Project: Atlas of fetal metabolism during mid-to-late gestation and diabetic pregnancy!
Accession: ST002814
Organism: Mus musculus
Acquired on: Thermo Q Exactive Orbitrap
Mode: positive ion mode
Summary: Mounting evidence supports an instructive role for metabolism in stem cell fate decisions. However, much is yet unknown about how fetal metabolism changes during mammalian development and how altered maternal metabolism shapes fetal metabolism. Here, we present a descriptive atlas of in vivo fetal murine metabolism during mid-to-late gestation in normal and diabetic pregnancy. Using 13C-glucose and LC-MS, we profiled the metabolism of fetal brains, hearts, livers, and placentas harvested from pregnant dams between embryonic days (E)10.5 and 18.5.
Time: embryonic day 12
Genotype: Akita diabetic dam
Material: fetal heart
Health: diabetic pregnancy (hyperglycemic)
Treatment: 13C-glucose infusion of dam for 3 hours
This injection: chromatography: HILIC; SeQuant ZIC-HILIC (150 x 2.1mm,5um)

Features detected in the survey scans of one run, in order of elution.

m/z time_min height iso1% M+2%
176.0667 8.70 2.9e4 - -
483.0458 8.70 2.4e4 - -
312.0022 8.70 2.4e4 - -
98.9846 8.70 2.3e4 - -
422.0357 8.70 2.2e4 - -
175.0828 8.70 2.1e4 - -
533.0563 8.70 2.0e4 - -
195.0167 8.70 2.0e4 - -
146.0272 8.70 2.0e4 - -
210.1071 8.70 1.9e4 - -
237.9963 8.70 1.7e4 - -
636.0909 8.70 1.3e4 - -
284.1339 8.70 1.2e4 - -
123.0848 8.70 1.2e4 - -
168.0657 8.70 1.1e4 - -
615.1546 8.75 1.5e5 25 -
191.0664 8.75 1.2e5 - -
212.0847 8.75 1.1e5 - -
308.0910 8.75 9.6e4 - -
317.0650 8.75 8.6e4 - -
250.0562 8.75 5.9e4 - -
282.0280 8.75 5.7e4 - -
318.0490 8.75 4.5e4 - -
171.0053 8.75 4.3e4 - -
613.1058 8.75 4.3e4 - -
212.1150 8.75 3.9e4 - -
631.1356 8.75 3.1e4 - -
290.2689 8.75 3.0e4 - -
268.0663 8.75 3.0e4 - -
188.0320 8.75 2.8e4 - -
138.0551 8.75 2.7e4 - -
323.1811 8.75 2.6e4 - -
618.1638 8.75 2.1e4 - -
232.0453 8.75 2.1e4 - -
450.1274 8.75 2.0e4 - -
348.0702 8.75 1.8e4 - -
646.0414 8.75 1.7e4 - -
299.0543 8.75 1.6e4 - -
267.0823 8.75 1.5e4 - -
223.0924 8.75 1.3e4 - -
212.0602 8.81 1.0e5 - -
212.0144 8.81 3.6e4 - -
217.1548 8.81 2.9e4 - -
90.0920 8.81 2.9e4 - -
262.0686 8.81 2.7e4 - -
169.0245 8.81 2.7e4 - -
342.2022 8.81 1.3e4 - -
235.0925 8.86 1.3e5 13 -
749.1079 8.86 1.1e5 25 -
375.0441 8.86 5.9e4 - -
296.0977 8.86 4.4e4 - -
771.0900 8.86 3.4e4 - -
290.0481 8.86 2.3e4 - -
292.1139 8.86 2.0e4 - -
413.0287 8.86 2.0e4 - -
297.1012 8.86 1.8e4 - -
347.1671 8.86 1.8e4 - -
171.0878 8.86 1.4e4 - -
187.0714 8.86 1.1e4 - -
141.0911 8.86 1.0e4 - -
608.2399 8.86 8.6e3 - -
262.1033 8.91 8.7e4 17 -
309.1656 8.91 7.8e4 24 15
494.0814 8.91 7.1e4 - -
74.0972 8.91 5.8e4 - -
569.0560 8.91 5.5e4 - -
382.1343 8.91 5.2e4 - -
142.0074 8.91 5.0e4 - -
890.1278 8.91 4.3e4 - -
141.9811 8.91 3.9e4 - -
441.0575 8.91 3.7e4 - -
142.0203 8.91 3.3e4 - -
241.0490 8.91 3.2e4 - -
315.1857 8.91 3.1e4 - -
516.0637 8.91 2.5e4 - -
582.0770 8.91 2.4e4 - -
142.0437 8.91 2.3e4 - -
293.0844 8.91 2.2e4 - -
142.0190 8.91 1.7e4 - -
611.2330 8.91 1.5e4 - -
347.0745 8.91 1.2e4 - -
139.0503 8.91 1.1e4 - -
152.0933 8.91 1.1e4 - -
522.2027 8.91 1.0e4 - -
158.0966 8.91 8.3e3 - -
565.0839 8.96 2.3e5 - -
446.0467 8.96 1.8e5 - -
325.0924 8.96 1.7e5 8 -
315.1584 8.96 1.5e5 12 -
250.0508 8.96 1.4e5 - -
220.0038 8.96 1.2e5 - -
343.0122 8.96 1.2e5 - -
466.0209 8.96 8.7e4 - -
349.0544 8.96 7.4e4 - -
232.1405 8.96 7.0e4 - -
146.1653 8.96 6.3e4 - -
587.0671 8.96 6.3e4 - -
327.0089 8.96 6.2e4 - -
422.1258 8.96 4.7e4 - -
262.0265 8.96 4.3e4 - -
364.9941 8.96 3.9e4 - -
212.0648 8.96 3.8e4 - -
220.9996 8.96 3.6e4 - -
158.0812 8.96 3.1e4 - -
490.0738 8.96 3.1e4 - -
362.0190 8.96 2.9e4 - -
382.2005 8.96 2.8e4 - -
468.0295 8.96 2.7e4 - -
204.1345 8.96 2.5e4 - -
488.0028 8.96 2.5e4 - -
241.9858 8.96 2.5e4 - -
143.0237 8.96 2.4e4 - -
710.0746 8.96 2.2e4 - -
231.0268 8.96 2.2e4 - -
541.1643 8.96 2.2e4 - -
431.0914 8.96 1.8e4 - -
385.0593 8.96 1.8e4 - -
205.0227 8.96 1.7e4 - -
246.0491 8.96 1.7e4 - -
635.1526 8.96 1.6e4 - -
290.0843 8.96 1.5e4 - -
268.1027 9.02 8.3e4 - -
205.0351 9.02 6.4e4 - -
185.9904 9.02 6.0e4 - -
142.0456 9.02 6.0e4 - -
142.0089 9.02 5.5e4 - -
494.1330 9.02 4.9e4 - -
179.9824 9.02 4.6e4 - -
131.1181 9.02 4.5e4 - -
319.1611 9.02 4.3e4 - -
375.0960 9.02 3.4e4 - -
301.1700 9.02 2.1e4 - -
321.0015 9.02 1.8e4 - -
248.0530 9.02 1.7e4 - -
312.1317 9.02 1.6e4 - -
245.0898 9.02 1.3e4 - -
304.1614 9.02 1.1e4 - -
346.0411 9.02 1.1e4 - -
244.0792 9.07 7.8e4 - -
295.1499 9.07 5.7e4 27 -
221.0770 9.07 4.5e4 - -
219.0266 9.07 3.4e4 - -
142.0332 9.07 3.2e4 - -
120.9665 9.07 2.2e4 - -
372.0454 9.07 1.6e4 - -
380.1582 9.07 7.4e3 - -
335.0736 9.13 7.2e4 - -
422.9785 9.13 5.2e4 - -
184.0243 9.13 4.8e4 - -
283.9670 9.13 3.6e4 - -
338.0763 9.13 3.4e4 - -
248.0874 9.13 2.6e4 - -
321.9519 9.13 2.4e4 - -
383.1160 9.13 2.1e4 - -
476.0930 9.13 2.0e4 - -
160.1082 9.13 2.0e4 - -
282.1006 9.13 1.9e4 - -
543.0752 9.13 1.7e4 - -
104.1142 9.13 1.6e4 - -
465.0782 9.13 1.2e4 - -
262.1395 9.13 1.0e4 - -
218.1248 9.13 8.5e3 - -
200.0191 9.13 7.0e3 - -
104.1190 9.19 1.3e5 8 20
104.1181 9.19 1.1e5 10 23
324.0590 9.19 4.8e4 - -
299.9699 9.19 4.7e4 - -
410.1226 9.19 3.0e4 - -
401.9184 9.19 2.6e4 - -
104.1005 9.19 2.3e4 - -
294.0819 9.19 1.8e4 - -
499.8953 9.19 1.8e4 - -
338.0855 9.19 1.7e4 - -
304.0791 9.19 1.4e4 - -
366.0808 9.19 1.3e4 - -
253.0084 9.19 1.0e4 - -
198.0973 9.25 1.2e5 - -
402.0561 9.25 6.2e4 25 -
379.9362 9.25 4.3e4 - -
261.9851 9.25 3.8e4 - -
148.0969 9.25 2.4e4 - -
424.0390 9.25 1.8e4 - -
479.9209 9.25 1.3e4 - -
405.0655 9.25 1.2e4 - -
95.0610 9.25 1.1e4 - -
389.1317 9.30 1.5e5 12 -
104.0967 9.30 1.4e5 - -
104.0795 9.30 1.3e5 - -
104.0939 9.30 6.2e4 - -
104.0922 9.30 4.8e4 - -
336.8942 9.30 3.5e4 - -
459.9021 9.30 3.2e4 - -
617.8239 9.30 3.0e4 66 -
618.2005 9.30 2.6e4 - -
588.0863 9.30 2.5e4 - -
207.0056 9.30 2.3e4 - -
143.1180 9.30 2.1e4 - -
433.8872 9.30 2.1e4 - -
416.8600 9.30 2.0e4 - -
438.8421 9.30 2.0e4 - -
